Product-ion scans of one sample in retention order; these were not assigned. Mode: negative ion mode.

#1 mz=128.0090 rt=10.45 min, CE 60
52.9905;69% 99.9244;100% 128.0092;76%

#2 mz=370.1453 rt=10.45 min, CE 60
61.9869;9% 99.9243;100% 100.9244;7% 118.1244;4%

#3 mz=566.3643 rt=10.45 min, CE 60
99.9244;100% 115.9195;7% 248.7860;7% 287.7838;7% 357.1897;7%

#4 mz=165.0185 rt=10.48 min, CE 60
61.9505;35% 61.9869;100% 89.9242;88% 91.9200;58% 121.0284;43% 136.0740;40% 150.1377;45%

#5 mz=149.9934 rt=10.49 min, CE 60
57.5107;13% 67.3896;13% 76.6505;13% 87.8644;13% 90.2005;16% 92.3435;14% 118.8982;100%

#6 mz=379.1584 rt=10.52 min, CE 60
99.9244;100% 100.9245;6% 100.9322;6% 115.9194;18% 116.9272;83% 117.9272;5%

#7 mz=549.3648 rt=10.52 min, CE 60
59.0125;98% 114.0733;85% 115.9194;87% 143.9308;73% 280.3477;68% 299.8539;79% 441.1790;80% 456.6972;79%
521.0429;100% 541.1103;80%

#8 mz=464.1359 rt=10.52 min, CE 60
61.9869;4% 99.9244;92% 100.9324;6% 115.9192;15% 116.9273;100%

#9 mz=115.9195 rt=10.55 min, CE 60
99.9244;100% 100.9246;5% 115.9194;7%

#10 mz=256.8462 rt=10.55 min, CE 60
61.9866;15% 81.0820;17% 99.9245;100% 116.9271;40% 201.0041;18% 237.0076;19%

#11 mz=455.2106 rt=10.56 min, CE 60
71.0123;9% 99.9244;100% 100.9245;11% 100.9322;16% 115.9194;53% 116.9272;34%

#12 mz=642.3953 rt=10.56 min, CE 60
99.9244;100% 115.9197;10%

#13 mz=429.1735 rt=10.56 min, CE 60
99.9244;100% 100.9322;7% 115.9193;49% 116.9274;50%

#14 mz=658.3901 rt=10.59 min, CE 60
99.9244;92% 115.9193;18% 116.9273;100% 571.9320;4% 610.8085;5%

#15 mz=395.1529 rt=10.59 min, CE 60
97.9299;8% 99.9244;79% 100.9321;15% 115.9194;100% 116.9271;6% 139.9203;8% 154.0421;6% 160.0197;7%
175.1847;7% 183.1320;7%

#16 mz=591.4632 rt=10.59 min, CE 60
80.0664;83% 268.9803;97% 400.1826;92% 505.3100;100%

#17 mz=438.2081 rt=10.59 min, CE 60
65.9311;5% 78.9175;5% 83.9127;5% 99.9244;100% 115.9195;5% 346.2465;6% 356.0167;6%

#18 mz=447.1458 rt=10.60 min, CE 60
99.9245;83% 116.9272;100% 166.9747;29% 387.4420;28%

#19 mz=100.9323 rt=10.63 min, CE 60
99.9244;100% 100.9245;8% 100.9322;9% 100.9595;1%

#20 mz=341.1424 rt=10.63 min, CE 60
99.9244;89% 115.9193;19% 116.9272;100% 117.9274;7%

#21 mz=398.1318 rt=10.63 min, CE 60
99.9244;100% 118.8986;56%

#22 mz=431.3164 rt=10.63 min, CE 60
55.9256;11% 107.0490;100% 135.0440;86% 363.0175;12% 431.3136;14%

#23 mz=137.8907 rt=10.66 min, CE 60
61.0394;6% 93.0333;51% 99.9244;100% 100.9245;36% 101.9228;19% 107.0603;4% 119.8663;4% 137.8905;7%

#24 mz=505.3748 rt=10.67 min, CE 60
51.0521;66% 61.9866;75% 91.8933;79% 127.9956;83% 138.8231;79% 161.8333;94% 216.9752;82% 409.6850;100%

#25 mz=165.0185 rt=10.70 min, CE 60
65.2359;63% 73.8229;62% 89.9241;100% 91.9189;75% 92.3417;94% 127.1953;63% 150.9596;64%

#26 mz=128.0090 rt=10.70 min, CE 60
56.1933;83% 69.8310;69% 71.6709;90% 76.8749;100% 84.7366;80% 109.5638;91% 116.7678;74%

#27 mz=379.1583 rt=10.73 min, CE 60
99.9244;100% 115.9191;16% 116.9273;78%

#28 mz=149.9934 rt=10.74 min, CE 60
67.0185;13% 91.9911;16% 118.8985;100% 129.1608;15%

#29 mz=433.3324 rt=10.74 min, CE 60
51.9678;64% 55.0203;65% 66.9297;87% 70.0807;69% 73.0217;79% 116.8777;80% 158.1329;81% 342.9488;100%

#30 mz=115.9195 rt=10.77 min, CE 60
99.9244;100% 100.9245;6% 115.9194;10%

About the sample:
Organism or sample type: Rattus norvegicus
Instrument: Thermo Q Exactive Orbitrap
Treatment: normal saline (control)
Material: feces
Health: healthy control
This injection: concentration: 0.90%; duration: 2 weeks; sample source: normal saline
Dataset: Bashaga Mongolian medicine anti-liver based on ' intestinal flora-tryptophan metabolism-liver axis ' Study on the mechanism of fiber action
